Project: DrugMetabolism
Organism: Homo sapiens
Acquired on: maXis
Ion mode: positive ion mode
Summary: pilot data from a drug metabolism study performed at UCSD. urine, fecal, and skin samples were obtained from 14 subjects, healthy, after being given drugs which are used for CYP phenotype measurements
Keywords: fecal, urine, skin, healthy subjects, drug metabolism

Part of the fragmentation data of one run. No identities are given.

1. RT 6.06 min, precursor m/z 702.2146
184.0732	999
223.0641	380
285.0100	228
339.2889	181
355.0683	373
364.2538	195
371.0987	343
429.0862	345
430.0890	170
445.1226	206

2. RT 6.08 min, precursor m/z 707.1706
184.0730	999
185.0770	159
356.0733	89
373.1080	80
447.1206	90
521.1359	81
684.3668	78
704.5768	116
705.5978	78
707.1694	470

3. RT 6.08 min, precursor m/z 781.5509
146.9815	67
184.0730	999
185.0760	75
575.5012	46
597.4828	93
721.4765	122
722.4777	42
781.5568	168

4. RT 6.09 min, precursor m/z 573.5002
137.0562	54
181.0518	60
339.1319	42
340.1954	44
539.5422	42
570.3154	48
570.4736	53
570.5837	65
571.4733	48
573.4945	999

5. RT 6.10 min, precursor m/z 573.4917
170.9964	38
213.1050	34
221.1360	51
233.0235	35
297.1742	35
313.2961	39
445.3567	50
560.4678	37
570.4697	35
573.4965	999

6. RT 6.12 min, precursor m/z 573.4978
137.0636	42
337.1593	47
339.1507	40
420.0786	52
459.1372	42
478.3137	55
553.1818	49
571.4603	47
571.6407	45
573.4935	999

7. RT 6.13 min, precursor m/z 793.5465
184.0742	999
185.0763	42
780.5466	59

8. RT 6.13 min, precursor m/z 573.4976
148.9385	38
301.1782	53
307.2394	37
385.0278	42
443.2231	52
450.7350	38
478.3340	48
559.4804	45
571.3116	61
573.4955	999

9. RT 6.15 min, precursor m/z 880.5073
184.0743	268
285.9980	64
303.9901	57
305.9805	999
306.9838	115
502.3319	74
748.0063	55
878.4627	127
878.5182	70
878.6995	130

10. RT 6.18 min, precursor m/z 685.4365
82.9463	55
184.0761	55
185.8899	58
353.2755	57
358.8127	75
455.3503	55
492.5251	87
646.3325	58
683.9275	71
685.4365	999

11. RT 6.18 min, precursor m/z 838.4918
184.0732	999
575.5158	188
597.4934	183
722.4937	167
780.5522	624
781.5464	160
834.5980	334
835.6041	464
836.6146	132
838.5003	419

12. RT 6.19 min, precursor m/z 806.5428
146.9807	56
184.0737	999
601.5105	52
623.4968	120
625.5146	41
747.4993	77
748.4879	51
804.5491	83

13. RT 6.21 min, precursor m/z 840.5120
575.4996	214
577.5269	224
597.4924	350
721.4790	313
722.4857	482
780.5510	999
781.5651	625
836.6259	200
837.6828	214
838.4943	500

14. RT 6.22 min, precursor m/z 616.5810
212.9242	101
245.9407	80
262.2552	103
393.9682	78
423.5048	93
455.9904	120
559.5199	101
585.4625	103
613.4670	80
616.5804	999

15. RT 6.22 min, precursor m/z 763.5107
184.0736	999
185.0768	210
759.5727	207
760.5792	156
761.5830	41

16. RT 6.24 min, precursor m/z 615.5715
195.0263	38
280.2614	44
295.1513	44
310.1450	47
360.3238	44
369.3524	45
475.4111	44
477.9849	45
503.2901	45
615.5804	999

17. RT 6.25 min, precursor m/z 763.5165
184.0733	999
185.0774	159
186.0797	49
759.5739	187
760.5764	184
761.5792	73

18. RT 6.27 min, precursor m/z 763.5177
101.0702	42
184.0730	999
185.0764	188
186.0794	43
759.5744	260
760.5735	251
761.5784	75

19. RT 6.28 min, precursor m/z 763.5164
101.0707	51
184.0735	999
185.0762	193
759.5760	187
760.5771	269
761.5771	44

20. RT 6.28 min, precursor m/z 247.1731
107.0618	59
124.0632	62
124.0870	999
125.0872	172
163.9654	56
165.1135	47
201.1269	54
206.1442	79
235.8980	42

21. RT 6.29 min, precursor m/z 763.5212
101.0700	74
184.0733	999
185.0769	171
186.0772	58
759.5754	191
760.5746	237
761.5806	65

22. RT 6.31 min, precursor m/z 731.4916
184.0738	999
340.2934	68
369.3460	99
495.2709	72
686.4464	467
687.4391	530
688.4464	205
704.4416	82
728.5320	66
729.5629	90

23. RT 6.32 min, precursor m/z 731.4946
184.0737	816
243.2134	78
337.2744	207
338.2714	92
339.2946	116
588.5493	158
686.4369	693
687.4451	999
688.4455	360
729.5824	148

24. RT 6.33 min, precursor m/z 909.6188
124.0850	711
247.1654	999
305.9822	653
307.9851	157
685.4390	301
721.4786	346
780.5495	410
781.5555	253
906.4895	807
907.5145	304

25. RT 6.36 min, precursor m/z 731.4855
184.0726	823
307.2994	74
337.2747	139
339.2937	161
391.2770	143
392.2883	81
686.4320	843
687.2778	76
687.4396	999
688.4462	134

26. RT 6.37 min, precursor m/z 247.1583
124.0868	999
125.0886	158
148.0876	68
165.1109	44
189.1178	45
237.8851	48
247.1609	101

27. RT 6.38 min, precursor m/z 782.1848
146.9813	44
184.0735	999
185.0769	57
575.5013	42
597.4851	106
721.4761	125
722.4844	50
780.5508	433
782.1907	43

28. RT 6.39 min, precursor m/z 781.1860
146.9818	85
184.0732	999
597.4855	95
721.4766	128
722.4833	49
781.1873	201

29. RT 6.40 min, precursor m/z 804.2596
146.9809	205
184.0728	999
185.0747	86
601.5288	62
621.4882	56
623.5055	307
624.5147	127
747.4929	322
748.4959	177
802.6790	87

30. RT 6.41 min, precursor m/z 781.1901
146.9812	71
184.0734	999
575.5044	54
597.4892	89
598.4884	60
721.4791	151
722.4827	61
781.1878	181

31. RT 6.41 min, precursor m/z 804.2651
146.9821	269
184.0733	999
601.5156	127
623.4988	375
624.5128	189
625.5117	97
745.4777	86
747.4975	283
748.4981	105
801.6730	116

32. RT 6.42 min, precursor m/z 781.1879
146.9813	102
184.0732	999
575.4976	54
597.4819	134
598.4905	50
721.4791	153
722.4830	70
781.1898	140

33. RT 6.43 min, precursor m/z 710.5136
495.2725	411
496.2701	171
551.3289	314
552.3386	152
607.3843	458
608.4036	243
663.4521	999
664.4584	373
708.1665	159
708.5085	330

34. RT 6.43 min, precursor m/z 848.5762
146.9808	162
188.0967	132
411.1972	128
478.3223	213
597.4924	283
641.5321	132
721.4763	175
722.4862	142
780.5555	999
781.5648	672

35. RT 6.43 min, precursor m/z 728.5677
184.0736	75
685.4347	999
686.4398	457
687.4470	140

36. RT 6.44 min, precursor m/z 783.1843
146.9821	52
184.0733	999
185.0775	48
597.4865	80
721.4779	78
722.4827	51
780.5525	378
781.1880	60
781.5534	209

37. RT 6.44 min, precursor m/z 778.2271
86.0960	147
146.9816	483
184.0748	999
371.1010	172
372.0995	123
575.5052	248
597.4856	785
598.4873	370
721.4756	693
722.4802	218

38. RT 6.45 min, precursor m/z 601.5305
157.0196	74
165.0789	72
205.1046	83
279.2481	107
294.9894	76
404.7648	76
479.0008	79
553.9861	72
569.4567	81
601.5289	999

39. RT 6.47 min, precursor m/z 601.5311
106.0694	81
163.0488	72
178.9983	69
249.1121	69
254.8291	83
386.0960	83
557.9653	74
599.2708	91
599.5121	76
601.5266	999

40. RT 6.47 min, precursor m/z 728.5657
184.0724	129
339.2866	54
685.4355	999
686.4436	456
687.4356	127
725.5391	47

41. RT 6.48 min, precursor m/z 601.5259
100.0932	58
164.9842	56
178.9993	62
213.0061	63
272.0905	86
306.9680	103
360.7490	70
381.3083	56
503.4908	56
601.5293	999

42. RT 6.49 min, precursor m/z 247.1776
107.0647	58
124.0871	999
128.9454	64
133.9734	72
148.0826	60
165.1188	60
189.1124	129
205.8754	77
206.1398	100
235.8886	61

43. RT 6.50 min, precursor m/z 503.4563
99.0411	143
132.9874	95
200.8590	92
227.0358	152
249.1838	105
285.8100	86
285.9182	89
333.1478	111
335.2101	133
503.4585	999

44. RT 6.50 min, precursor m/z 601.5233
142.1145	885
214.0169	568
253.1734	749
277.0949	726
278.9739	999
290.8325	772
305.0973	613
317.0272	590
341.1994	953
525.0234	590

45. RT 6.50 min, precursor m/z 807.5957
146.9798	97
184.0721	999
601.5258	116
623.4985	332
624.5051	77
747.4894	324
748.4880	90
750.5147	59
804.5511	115
805.5393	104

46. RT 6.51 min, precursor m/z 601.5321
198.0236	85
263.0941	99
284.8097	85
324.9456	123
390.1476	107
400.0565	93
450.0542	77
497.7558	93
598.5005	120
601.5315	999

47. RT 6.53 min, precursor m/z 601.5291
111.0783	68
123.0381	70
133.9773	66
198.9824	90
233.0663	81
318.7765	55
411.3689	64
478.3317	68
517.7007	62
601.5239	999

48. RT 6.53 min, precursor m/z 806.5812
166.0642	86
184.0733	999
185.0734	178
601.5176	112
623.4981	479
624.5028	105
747.4877	339
748.4999	196
749.5109	191
804.5429	182

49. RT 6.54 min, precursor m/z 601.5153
138.9074	749
189.0531	636
201.0785	704
209.1157	931
210.9935	726
252.0759	681
353.2752	681
380.9687	999
415.2485	840
430.2674	954

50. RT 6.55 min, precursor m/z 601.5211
178.9015	72
198.8619	76
208.0715	76
267.0851	86
364.1794	93
434.6674	67
535.9794	107
550.4631	76
557.4066	83
601.5236	999

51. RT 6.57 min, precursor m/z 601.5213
115.9671	85
199.0373	66
263.1218	60
336.9299	58
437.0605	82
438.2005	71
557.0070	83
558.5065	58
598.4920	63
601.5286	999

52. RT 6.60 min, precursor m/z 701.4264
83.0100	120
184.0701	213
302.3109	133
339.2884	150
415.2339	146
520.1164	123
698.5456	127
699.4023	130
699.5383	137
701.4307	999

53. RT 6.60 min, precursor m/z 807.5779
146.9827	127
184.0734	999
601.5151	118
602.5204	64
623.4969	330
624.4998	58
747.4902	218
748.4952	200
749.4958	80
804.5444	73

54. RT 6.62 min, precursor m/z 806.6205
146.9813	528
184.0742	999
185.0811	202
623.5013	448
624.5116	135
625.5217	185
747.4924	688
748.4903	252
749.5128	220
804.5594	385

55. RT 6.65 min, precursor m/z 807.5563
146.9835	253
184.0732	999
621.4843	179
623.5023	448
624.5036	220
747.4884	521
748.5000	103
749.5092	179
804.5471	352
805.5551	170

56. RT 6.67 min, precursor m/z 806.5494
146.9813	168
184.0746	999
601.5126	75
623.4987	332
624.5080	109
747.5062	367
748.4954	217
749.4957	185
804.5383	82
804.5755	106

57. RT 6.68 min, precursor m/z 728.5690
184.0704	171
307.1543	56
337.2695	137
338.2827	57
342.7807	61
392.2866	80
685.4388	999
686.4439	641
687.4341	180
689.4482	52

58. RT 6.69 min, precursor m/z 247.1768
80.9453	55
124.0864	999
125.0864	178
148.0891	57
165.1178	55
169.9912	50
204.9977	55
206.1339	142
230.8877	46

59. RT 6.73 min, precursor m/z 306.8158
80.9473	741
82.9431	189
90.9766	132
138.9058	54
140.9066	120
305.1074	40
305.1573	999
305.2143	107
305.2414	48

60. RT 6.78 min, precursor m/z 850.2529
223.0623	246
285.0116	391
355.0698	638
357.0709	243
371.1079	999
372.1040	286
721.4703	273
729.4806	250
780.5466	572
848.5239	260

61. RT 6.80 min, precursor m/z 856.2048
223.0638	186
355.0714	193
356.0793	141
357.0687	275
358.0696	179
361.0279	181
371.1049	310
373.1077	284
447.1157	155
856.2139	999

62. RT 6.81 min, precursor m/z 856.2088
300.0619	150
355.0691	175
356.0758	378
357.0601	119
372.0955	218
373.0937	148
431.0951	146
448.1133	267
684.9372	119
856.2112	999

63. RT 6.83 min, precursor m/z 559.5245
175.0349	883
184.8810	697
190.9038	720
220.8494	673
221.9319	766
225.8819	650
373.2349	906
393.2507	999
557.3585	860
557.4837	766

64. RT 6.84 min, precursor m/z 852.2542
223.0632	262
299.0646	270
355.0682	443
359.0289	244
371.0988	999
372.1005	467
445.1208	606
780.5469	574
781.5524	413
848.5305	282

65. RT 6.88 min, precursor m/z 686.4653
165.9223	958
209.1133	770
218.9216	749
284.8145	999
337.2280	916
399.0668	812
485.2426	749
527.6828	832
594.9517	874
626.5813	791

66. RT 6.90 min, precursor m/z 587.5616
80.9498	500
170.0520	640
190.0121	640
190.9082	796
243.8956	624
299.1344	749
300.1451	983
345.3100	515
448.9208	609
585.5278	999

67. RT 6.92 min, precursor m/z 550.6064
216.9168	725
241.8835	725
253.9312	999
270.0107	646
288.0848	705
299.3506	941
311.9197	705
322.2336	686
402.7724	686
548.5333	686

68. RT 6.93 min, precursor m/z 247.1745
80.9474	112
124.0871	999
125.0841	72
165.1083	45
189.1172	67
222.8649	47
230.1448	69

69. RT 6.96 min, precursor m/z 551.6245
138.9047	933
158.9606	977
167.9736	599
203.9552	844
278.9808	999
310.3255	755
463.1155	555
504.9835	577
546.6735	555
548.5358	888

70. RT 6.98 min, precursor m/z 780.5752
146.9815	164
184.0742	999
371.1169	64
575.5081	97
576.5058	100
597.4882	132
598.4847	127
599.4972	53
721.4791	262
722.4780	95

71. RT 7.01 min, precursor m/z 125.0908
83.0598	865
83.9291	274
116.9745	232
125.0886	999

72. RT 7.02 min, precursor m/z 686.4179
175.0369	629
229.0342	647
253.1143	999
302.0606	647
344.7693	721
519.9994	610
546.1881	721
548.9900	869
594.9120	777
683.5834	610

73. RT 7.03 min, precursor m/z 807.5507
146.9836	587
184.0726	999
601.5219	224
623.4995	881
625.5260	184
747.5005	815
748.5033	579
750.5305	237
804.5433	294
805.5457	281

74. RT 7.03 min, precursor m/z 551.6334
80.9487	67
199.0935	81
216.9181	83
246.9749	76
299.3463	115
313.1578	61
344.8742	76
509.4100	67
549.4754	72
551.6325	999

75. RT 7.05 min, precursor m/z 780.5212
146.9818	214
184.0737	999
186.0831	56
232.9906	59
465.2331	56
597.4863	345
598.4910	65
721.4799	298
722.4739	270
723.4940	86

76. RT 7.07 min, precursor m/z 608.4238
90.9771	135
208.9160	155
228.8948	113
235.0927	152
377.0864	91
527.1848	102
605.4261	144
605.5117	97
606.3708	91
608.4171	999

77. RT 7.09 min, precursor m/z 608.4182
115.0833	114
123.9415	108
206.8945	114
297.1668	114
327.3341	108
362.8506	123
382.3100	130
394.3253	102
437.8335	111
608.4229	999

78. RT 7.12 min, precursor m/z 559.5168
80.9487	193
120.0019	127
181.0883	117
354.9680	93
371.1765	93
401.1277	146
556.4810	80
557.0265	97
557.4434	80
559.5215	999

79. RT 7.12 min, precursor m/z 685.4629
82.9433	750
225.8882	971
226.0451	999
319.2198	722
340.8237	888
376.7820	694
478.0018	777
480.7376	944
600.5871	888
683.9078	888

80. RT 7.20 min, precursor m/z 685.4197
254.8665	713
267.0026	999
284.8133	775
284.9158	571
291.8715	510
356.0765	673
390.8796	652
427.2121	591
683.1823	571
683.3516	754

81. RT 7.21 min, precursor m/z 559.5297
157.0591	441
195.1315	389
311.1603	415
352.8028	558
367.1938	389
370.8707	376
402.7385	506
409.0924	402
417.2808	415
557.5019	999

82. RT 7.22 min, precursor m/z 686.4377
239.0998	97
301.1523	89
349.9023	97
369.1350	86
391.8352	83
440.1166	103
467.0501	132
551.2775	120
570.4481	94
686.4377	999

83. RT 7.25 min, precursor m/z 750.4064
216.9258	161
248.8586	129
296.0418	120
582.3173	123
582.8431	132
709.3756	999
710.3877	271
711.3820	668
712.3918	240
747.5314	230

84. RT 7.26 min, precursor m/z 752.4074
184.0739	691
242.9597	92
414.8003	112
613.5748	139
709.3852	999
710.3824	481
711.3834	651
712.3950	117
713.3896	106
750.5458	248

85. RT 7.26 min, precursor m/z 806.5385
128.9530	231
146.9804	394
184.0726	999
426.8057	215
623.5103	541
624.4995	378
747.4929	888
748.4910	757
749.5147	415
804.5748	221

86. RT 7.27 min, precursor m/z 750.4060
184.0770	89
361.2745	105
385.2702	131
417.7140	92
604.4380	97
613.5450	105
709.3840	999
710.3890	734
711.3750	626
712.3747	581

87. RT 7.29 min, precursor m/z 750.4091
164.0022	56
184.0721	116
400.8080	62
492.9587	54
572.7576	66
693.3481	73
709.3822	999
710.3862	428
711.3842	355
712.3837	299

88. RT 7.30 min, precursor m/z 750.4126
281.9184	59
693.3435	109
695.3511	52
696.3607	56
709.3825	999
710.3796	360
711.3806	554
712.3836	209
713.3880	80
747.4232	51

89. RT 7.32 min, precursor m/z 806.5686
146.9817	508
181.0275	154
184.0711	491
623.4991	430
624.5173	169
625.5027	219
747.4975	186
748.4966	101
804.5378	131
806.5760	999

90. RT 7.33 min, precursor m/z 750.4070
292.0026	73
393.7184	86
473.1433	89
693.3495	196
694.3646	112
695.3752	104
709.3854	999
710.3821	413
711.3809	489
712.3916	178

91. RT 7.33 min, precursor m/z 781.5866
86.0953	46
146.9844	120
184.0736	999
185.0753	112
597.4856	139
598.4781	95
721.4758	97

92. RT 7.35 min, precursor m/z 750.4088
184.0726	69
331.1436	78
631.4304	54
693.3417	229
694.3498	100
695.3466	98
709.3809	999
710.3804	277
711.3817	346
712.3743	145

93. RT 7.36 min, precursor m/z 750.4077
184.0710	91
331.1464	62
693.3465	146
694.3501	103
695.3561	107
709.3073	88
709.3810	999
710.3843	410
711.3797	328
712.3823	268

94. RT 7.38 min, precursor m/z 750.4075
164.0073	98
332.1568	56
471.1442	48
693.3584	154
694.3509	135
695.3571	70
709.3805	999
710.3856	513
711.3845	668
712.3921	136

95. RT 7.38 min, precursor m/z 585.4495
158.9626	120
237.9376	84
282.2766	82
295.9626	79
299.1403	135
404.9737	107
415.4323	82
446.8077	87
455.2587	89
585.4538	999

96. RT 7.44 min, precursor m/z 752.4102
184.0736	474
693.3522	198
694.3394	58
695.3309	51
696.3517	54
709.3813	999
710.3815	408
711.3777	405
712.3864	230
713.3983	79

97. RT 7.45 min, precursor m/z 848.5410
146.9820	305
216.9241	133
300.8775	108
479.4300	123
597.4877	101
598.4946	180
721.4821	362
780.5521	999
781.5544	450
848.5460	229

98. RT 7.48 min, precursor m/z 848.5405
146.9801	528
226.9540	174
575.4999	194
597.4877	425
598.4877	253
721.4719	395
722.4820	203
780.5476	999
781.5440	462
848.5398	521

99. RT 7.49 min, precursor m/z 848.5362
146.9805	354
158.9619	166
575.5076	203
576.5106	166
597.4844	398
721.4722	512
722.4800	175
780.5474	999
781.5538	339
848.5333	492

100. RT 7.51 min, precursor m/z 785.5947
146.9796	43
184.0732	999
185.0784	66
781.5532	45
785.5866	123

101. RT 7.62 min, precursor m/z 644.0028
131.9707	94
214.9192	89
236.8295	91
252.8785	129
255.8013	89
348.6837	86
556.8372	83
598.0695	89
641.9498	109
644.0008	999
